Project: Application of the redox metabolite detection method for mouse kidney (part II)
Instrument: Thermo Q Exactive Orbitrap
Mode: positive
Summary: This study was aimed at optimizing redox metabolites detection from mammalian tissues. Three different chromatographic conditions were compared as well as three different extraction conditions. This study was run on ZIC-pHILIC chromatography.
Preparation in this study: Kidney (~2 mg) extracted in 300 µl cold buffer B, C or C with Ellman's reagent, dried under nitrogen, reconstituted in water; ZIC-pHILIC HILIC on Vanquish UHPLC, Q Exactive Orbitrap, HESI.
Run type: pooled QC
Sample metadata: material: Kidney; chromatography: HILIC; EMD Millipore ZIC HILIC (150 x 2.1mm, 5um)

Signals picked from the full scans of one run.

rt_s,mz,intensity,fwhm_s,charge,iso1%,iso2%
435,251.069,1.1e5,69,-,-,-
435,257.124,6.7e4,27,-,-,-
435,830.128,6.2e4,18,-,-,-
435,362.209,4.0e4,85,-,-,-
437,885.134,2.3e5,16,-,-,-
437,448.349,3.9e4,10,-,-,-
437,417.238,3.4e4,24,-,-,-
437,360.977,3.3e4,22,-,-,-
437,422.869,3.2e4,19,-,-,-
437,168.138,3.0e4,9,-,-,-
438,253.103,1.3e5,25,-,-,-
438,457.112,8.6e4,19,-,-,-
438,166.086,3.9e4,28,-,-,-
438,150.998,3.5e4,12,-,-,-
438,443.071,3.5e4,12,-,-,-
438,215.164,3.4e4,27,-,-,-
438,160.181,3.0e4,39,-,-,-
441,206.045,1.3e5,22,-,-,-
441,190.034,1.2e5,24,-,-,-
441,234.043,9.7e4,63,-,-,-
441,416.146,8.0e4,15,-,-,-
441,886.137,7.5e4,18,-,-,-
441,242.124,3.6e4,13,-,-,-
441,201.160,3.6e4,36,-,-,-
441,241.117,3.0e4,12,-,-,-
441,588.447,3.0e4,12,-,-,-
443,192.123,2.3e5,18,-,-,-
443,225.071,2.1e5,24,-,-,-
443,208.045,1.1e5,27,-,-,-
443,230.027,1.0e5,25,-,-,-
443,202.921,5.6e4,88,-,-,-
443,74.098,5.5e4,7,-,-,-
443,187.144,3.9e4,87,-,-,-
443,186.185,3.6e4,57,-,-,-
444,304.150,1.1e5,18,-,-,-
444,240.109,1.1e5,24,-,-,-
444,225.087,5.1e4,16,-,-,-
444,117.067,4.3e4,18,-,-,-
444,239.128,3.2e4,24,-,-,-
444,600.046,3.0e4,12,-,-,-
446,115.050,2.5e5,18,-,-,-
446,153.041,9.6e4,16,-,-,-
446,291.105,8.7e4,15,-,-,-
446,588.110,7.4e4,15,-,-,-
446,178.118,6.3e4,16,-,-,-
446,247.092,5.1e4,13,-,-,-
446,209.165,3.7e4,67,-,-,-
446,273.108,3.6e4,22,-,-,-
446,206.102,3.5e4,15,-,-,-
446,200.128,2.9e4,9,-,-,-
447,155.043,2.5e5,16,-,-,-
447,70.065,2.4e5,18,-,-,-
447,285.083,1.5e5,19,-,-,-
447,90.091,1.0e5,30,-,-,-
447,578.064,8.9e4,15,-,-,-
447,270.217,7.6e4,73,-,-,-
447,90.055,7.2e4,16,-,-,-
447,116.075,6.4e4,16,-,-,-
447,121.081,5.8e4,16,-,-,-
447,116.074,5.4e4,12,-,-,-
447,293.135,5.2e4,18,-,-,-
447,304.899,4.7e4,85,-,-,-
447,323.038,4.0e4,13,-,-,-
447,143.039,3.8e4,96,-,-,-
447,121.065,3.8e4,43,-,-,-
447,145.100,3.7e4,12,-,-,-
447,176.128,3.5e4,9,-,-,-
447,214.099,3.3e4,15,-,-,-
447,100.024,3.0e4,12,-,-,-
447,91.054,2.9e4,28,-,-,-
449,136.076,3.0e5,19,1,13,-
449,123.044,1.1e5,18,-,-,-
449,147.044,7.0e4,18,-,-,-
449,170.129,2.9e4,6,-,-,-
449,252.123,2.9e4,21,-,-,-
449,142.086,2.8e4,22,-,-,-
450,330.140,8.8e4,18,-,-,-
450,493.350,4.6e4,94,-,-,-
450,139.075,3.5e4,49,-,-,-
450,205.047,3.2e4,12,-,-,-
450,194.154,2.8e4,22,-,-,-
452,198.089,2.3e5,16,-,-,-
452,307.065,1.6e5,18,-,-,-
452,211.105,1.0e5,15,-,-,-
452,334.186,8.9e4,15,-,-,-
452,162.929,7.6e4,78,-,-,-
452,226.045,7.1e4,16,-,-,-
452,119.049,6.3e4,18,-,-,-
452,174.085,5.0e4,18,-,-,-
453,197.975,8.1e4,25,-,-,-
453,302.159,7.0e4,18,-,-,-
453,291.118,4.3e4,12,-,-,-
453,273.217,3.8e4,16,-,-,-
455,74.098,6.3e4,19,-,-,-
455,156.029,4.1e4,16,-,-,-
455,213.123,3.5e4,19,-,-,-
455,290.269,3.2e4,25,-,-,-
456,177.087,4.8e4,18,-,-,-
456,402.169,4.0e4,12,-,-,-
456,332.005,3.7e4,18,-,-,-
456,240.096,3.7e4,30,-,-,-
456,137.060,3.7e4,18,-,-,-
456,152.071,3.5e4,25,-,-,-
456,448.349,3.0e4,9,-,-,-
456,420.197,2.7e4,15,-,-,-
458,230.006,5.3e4,79,-,-,-
458,316.188,5.2e4,96,-,-,-
458,154.134,4.4e4,28,-,-,-
458,203.223,4.2e4,36,-,-,-
458,175.126,3.1e4,15,-,-,-
459,275.160,2.1e5,16,-,-,-
459,269.149,1.9e5,15,-,-,-
459,218.113,5.8e4,24,-,-,-
459,230.102,5.2e4,12,-,-,-
459,262.128,4.7e4,12,-,-,-
459,147.084,3.6e4,12,-,-,-
459,256.092,3.4e4,10,-,-,-
459,332.999,3.4e4,16,-,-,-
459,174.149,3.3e4,7,-,-,-
459,165.113,3.3e4,9,-,-,-
459,318.154,2.7e4,12,-,-,-
461,255.134,2.7e5,18,-,-,-
461,419.990,1.9e5,30,-,-,-
461,214.118,1.5e5,19,-,-,-
461,219.134,1.2e5,18,-,-,-
461,189.087,9.0e4,19,-,-,-
461,276.144,9.0e4,18,-,-,-
461,260.160,8.4e4,19,-,-,-
461,314.182,8.1e4,19,-,-,-
461,138.055,7.8e4,34,-,-,-
461,218.987,6.4e4,16,-,-,-
461,243.145,4.6e4,15,-,-,-
461,244.118,4.2e4,91,-,-,-
461,262.143,4.1e4,49,-,-,-
461,200.176,4.0e4,12,-,-,-
462,260.053,3.7e4,13,-,-,-
462,248.113,3.4e4,9,-,-,-
464,122.081,1.9e5,24,-,-,-
464,170.964,6.8e4,10,-,-,-
464,342.170,3.5e4,42,-,-,-
464,200.128,3.4e4,10,-,-,-
465,279.101,2.5e5,31,-,-,-
465,441.972,7.4e4,27,-,-,-
465,118.123,6.7e4,30,-,-,-
465,209.077,5.6e4,28,-,-,-
465,140.959,4.3e4,73,-,-,-
465,422.028,4.2e4,10,-,-,-
465,242.065,4.0e4,9,-,-,-
465,283.165,3.1e4,10,-,-,-
467,144.065,1.2e5,21,-,-,-
467,231.170,5.8e4,15,-,-,-
467,424.363,4.3e4,54,-,-,-
467,420.994,4.3e4,9,-,-,-
468,229.154,2.6e5,18,-,-,-
468,220.081,1.3e5,24,-,-,-
468,266.961,1.0e5,10,-,-,-
468,248.123,9.7e4,31,-,-,-
468,80.948,7.5e4,22,-,-,-
468,201.123,6.7e4,15,-,-,-
468,224.058,5.5e4,19,-,-,-
468,224.977,5.4e4,13,-,-,-
468,115.095,4.7e4,25,-,-,-
468,245.222,4.0e4,10,-,-,-
468,251.164,3.4e4,13,-,-,-
470,132.102,1.9e5,22,-,-,-
470,115.123,1.7e5,81,-,-,-
470,238.092,6.2e4,30,-,-,-
470,226.097,6.1e4,155,-,-,-
470,226.159,5.1e4,7,-,-,-
470,141.051,4.8e4,40,-,-,-
470,157.170,4.8e4,100,-,-,-
470,116.107,3.9e4,24,-,-,-
471,235.169,1.2e5,154,-,-,-
471,173.092,1.1e5,16,-,-,-
471,393.094,1.1e5,10,-,-,-
471,312.976,6.5e4,12,-,-,-
471,190.143,6.2e4,18,-,-,-
471,185.117,5.5e4,22,-,-,-
471,205.086,5.1e4,61,-,-,-
471,208.133,4.2e4,19,-,-,-
471,112.076,4.0e4,27,-,-,-
471,124.040,3.6e4,12,-,-,-
473,421.084,1.3e5,28,-,-,-
473,548.983,9.1e4,12,-,-,-
473,288.143,6.7e4,24,-,-,-
473,413.982,6.6e4,16,-,-,-
473,418.156,6.6e4,33,-,-,-
473,476.394,5.0e4,10,-,-,-
473,759.222,4.5e4,22,-,-,-
474,147.022,2.8e5,25,-,-,-
474,203.066,1.5e5,18,-,-,-
474,102.091,1.4e5,21,-,-,-
474,249.108,1.2e5,15,-,-,-
474,227.127,3.9e4,10,-,-,-
476,162.125,3.0e5,7,-,-,-
476,195.101,1.5e5,397,-,-,-
476,260.074,1.5e5,27,-,-,-
476,244.129,1.5e5,16,-,-,-
476,810.132,1.3e5,18,1,46,-
476,260.149,9.4e4,21,-,-,-
476,162.083,9.0e4,15,-,-,-
476,367.022,9.0e4,10,-,-,-
476,192.138,7.4e4,16,-,-,-
476,354.284,6.1e4,25,-,-,-
476,242.113,6.1e4,30,-,-,-
476,74.060,5.6e4,33,-,-,-
476,109.101,5.6e4,16,-,-,-
476,628.550,4.7e4,21,-,-,-
477,89.034,1.1e5,18,-,-,-
477,183.162,1.1e5,16,-,-,-
477,200.184,9.7e4,34,-,-,-
477,85.028,6.9e4,15,-,-,-
477,399.346,6.7e4,33,-,-,-
477,243.108,6.3e4,21,-,-,-
477,162.395,5.8e4,16,-,-,-
477,162.337,5.6e4,12,-,-,-
477,758.220,4.5e4,67,-,-,-
477,476.198,4.1e4,27,-,-,-
478,314.170,1.2e5,13,-,-,-
478,161.130,1.1e5,16,-,-,-
478,203.183,9.1e4,19,-,-,-
478,131.118,7.2e4,88,-,-,-
478,376.196,7.2e4,15,-,-,-
478,161.888,7.0e4,13,-,-,-
478,265.179,5.5e4,100,-,-,-
478,164.128,5.5e4,90,-,-,-
478,167.107,5.5e4,160,-,-,-
478,103.039,5.3e4,12,-,-,-
480,166.053,2.6e5,15,-,-,-
480,387.124,2.0e5,13,-,-,-
480,246.144,1.7e5,15,-,-,-
480,198.089,1.7e5,13,-,-,-
480,364.063,1.6e5,16,-,-,-
480,289.139,1.5e5,13,-,-,-
480,314.207,1.4e5,24,-,-,-
480,213.063,1.3e5,15,-,-,-
480,407.110,1.3e5,15,-,-,-
480,332.170,1.2e5,15,-,-,-
480,186.149,1.1e5,179,-,-,-
480,155.118,9.1e4,42,-,-,-
480,191.111,8.8e4,27,-,-,-
480,334.139,8.2e4,13,-,-,-
480,153.091,8.1e4,36,-,-,-
480,82.014,7.6e4,28,-,-,-
480,203.103,7.3e4,19,-,-,-
480,338.341,7.0e4,90,-,-,-
480,161.832,6.9e4,13,-,-,-
480,340.394,6.3e4,51,-,-,-
480,270.217,4.7e4,45,-,-,-
481,162.166,3.1e5,9,-,-,-
481,259.128,1.2e5,15,-,-,-
481,514.971,8.4e4,9,-,-,-
481,323.012,7.6e4,18,-,-,-
481,542.968,7.0e4,10,-,-,-
481,115.075,6.5e4,67,-,-,-
481,129.091,4.7e4,81,-,-,-
481,400.925,4.5e4,13,-,-,-
481,91.769,3.4e4,10,-,-,-
483,277.199,2.4e5,376,-,-,-
483,160.126,2.0e5,7,-,-,-
483,162.092,1.3e5,19,-,-,-
483,356.961,1.1e5,13,-,-,-
483,702.948,1.0e5,15,-,-,-
483,397.979,9.9e4,24,-,-,-
483,596.216,9.3e4,13,-,-,-
483,284.981,7.6e4,18,-,-,-
483,272.999,6.9e4,19,-,-,-
483,160.187,5.4e4,9,-,-,-
483,322.295,5.2e4,48,-,-,-
483,100.039,5.2e4,19,-,-,-
483,212.164,4.5e4,46,-,-,-
483,468.389,4.3e4,16,-,-,-
483,312.228,4.2e4,9,-,-,-
484,247.128,2.7e5,13,-,-,-
484,261.144,2.6e5,15,-,-,-
484,144.102,2.3e5,16,-,-,-
484,680.967,2.0e5,13,-,-,-
484,637.003,1.7e5,13,-,-,-
484,370.172,1.6e5,9,-,-,-
484,520.988,1.5e5,15,-,-,-
484,263.000,8.6e4,7,-,-,-
484,289.150,7.6e4,6,-,-,-
484,157.122,5.3e4,43,-,-,-
484,381.117,5.1e4,9,-,-,-
484,125.096,4.9e4,45,-,-,-
484,115.095,4.7e4,43,-,-,-
484,149.060,4.6e4,45,-,-,-
484,201.160,4.0e4,37,-,-,-
486,343.161,2.8e5,16,1,24,-
486,365.143,2.3e5,12,-,-,-
486,274.187,1.6e5,16,-,-,-
486,378.943,1.5e5,21,-,-,-
486,322.004,1.2e5,16,-,-,-
486,521.012,9.0e4,16,-,-,-
486,229.957,8.6e4,15,-,-,-
486,364.965,7.3e4,22,-,-,-
486,178.107,6.3e4,31,-,-,-
486,168.077,5.8e4,13,-,-,-
486,318.165,5.7e4,15,-,-,-
486,488.358,5.7e4,52,-,-,-
486,344.090,5.5e4,9,-,-,-
486,303.118,4.7e4,28,-,-,-
486,154.086,4.7e4,42,-,-,-
486,291.021,4.2e4,12,-,-,-
486,280.162,3.5e4,33,-,-,-
487,203.139,1.9e5,15,-,-,-
487,269.039,1.4e5,15,-,-,-
487,244.118,4.7e4,39,-,-,-
487,438.379,4.5e4,39,-,-,-
487,620.436,4.3e4,37,-,-,-
487,230.175,4.1e4,31,-,-,-
489,334.186,2.1e5,13,-,-,-
489,254.175,4.7e4,39,-,-,-
489,235.080,3.9e4,6,-,-,-
489,300.201,3.3e4,9,-,-,-
489,464.144,3.2e4,9,-,-,-
490,245.113,7.0e4,9,-,-,-
490,388.153,6.8e4,13,-,-,-
490,280.104,3.8e4,21,-,-,-
490,256.263,3.2e4,10,-,-,-
490,200.128,3.1e4,24,-,-,-
490,612.182,3.0e4,21,-,-,-
492,227.114,1.7e5,15,-,-,-
492,237.108,1.5e5,94,-,-,-
492,162.076,1.1e5,25,-,-,-
492,277.089,8.4e4,19,-,-,-
492,131.081,5.7e4,16,-,-,-
492,127.050,4.8e4,15,-,-,-
492,105.954,4.5e4,33,-,-,-
492,336.164,4.4e4,7,-,-,-
492,166.097,4.2e4,42,-,-,-
492,168.138,3.3e4,24,-,-,-
492,332.005,3.2e4,16,-,-,-
493,596.077,1.9e5,12,1,17,-
493,275.123,7.2e4,16,-,-,-
493,203.015,6.4e4,16,-,-,-
493,246.181,4.9e4,10,-,-,-
493,276.156,4.6e4,13,-,-,-
493,347.181,4.2e4,9,-,-,-
493,181.033,4.2e4,10,-,-,-
493,177.054,3.6e4,39,-,-,-
493,262.143,3.4e4,27,-,-,-
493,336.310,3.4e4,40,-,-,-
493,758.221,3.2e4,15,-,-,-
493,153.139,2.9e4,13,-,-,-
495,205.057,5.7e4,9,-,-,-
495,618.058,5.5e4,10,-,-,-
495,249.095,5.3e4,9,-,-,-
495,343.107,5.2e4,12,-,-,-
495,229.216,3.8e4,25,-,-,-
495,116.002,3.4e4,13,-,-,-
495,332.279,2.8e4,7,-,-,-
496,236.014,2.0e5,21,-,-,-
496,252.053,5.0e4,13,-,-,-
496,235.913,3.6e4,24,-,-,-
496,394.352,3.0e4,12,-,-,-
498,183.086,2.2e5,19,-,-,-
498,309.041,1.8e5,19,-,-,-
498,374.138,1.1e5,15,-,-,-
498,291.155,9.5e4,19,-,-,-
498,201.016,8.7e4,13,-,-,-
498,332.118,6.6e4,21,-,-,-
499,129.055,5.2e4,19,-,-,-
499,165.076,4.3e4,13,-,-,-
499,228.053,3.6e4,21,-,-,-
499,123.964,2.7e4,7,-,-,-
501,261.025,5.4e4,13,-,-,-
501,227.050,4.8e4,12,-,-,-
501,217.107,3.6e4,15,-,-,-
501,268.893,3.3e4,12,-,-,-
501,185.154,3.2e4,16,-,-,-
501,199.123,3.2e4,10,-,-,-
501,287.060,2.9e4,9,-,-,-
502,221.042,3.1e5,19,-,-,-
502,387.147,1.4e5,13,-,-,-
502,304.086,8.1e4,16,-,-,-
502,168.946,6.9e4,31,-,-,-
502,228.144,5.8e4,19,-,-,-
502,308.045,5.0e4,16,-,-,-
502,87.044,3.7e4,21,-,-,-
502,170.129,3.1e4,25,-,-,-
502,223.096,3.1e4,7,-,-,-
504,162.929,9.8e4,24,-,-,-
504,290.134,9.1e4,13,-,-,-
504,322.106,6.8e4,15,-,-,-
504,177.148,5.3e4,40,-,-,-
504,378.150,4.2e4,12,-,-,-
504,244.932,4.0e4,22,-,-,-
504,156.138,4.0e4,40,-,-,-
504,140.959,3.6e4,18,-,-,-
504,364.136,3.5e4,31,-,-,-
504,243.145,3.4e4,10,-,-,-
505,406.132,1.4e5,37,-,-,-
505,277.180,5.2e4,27,-,-,-
505,168.123,4.4e4,24,-,-,-
505,384.150,3.5e4,16,-,-,-
505,331.024,2.8e4,13,-,-,-
507,211.169,4.0e4,39,-,-,-
507,188.129,3.8e4,37,-,-,-
507,229.235,3.2e4,30,-,-,-
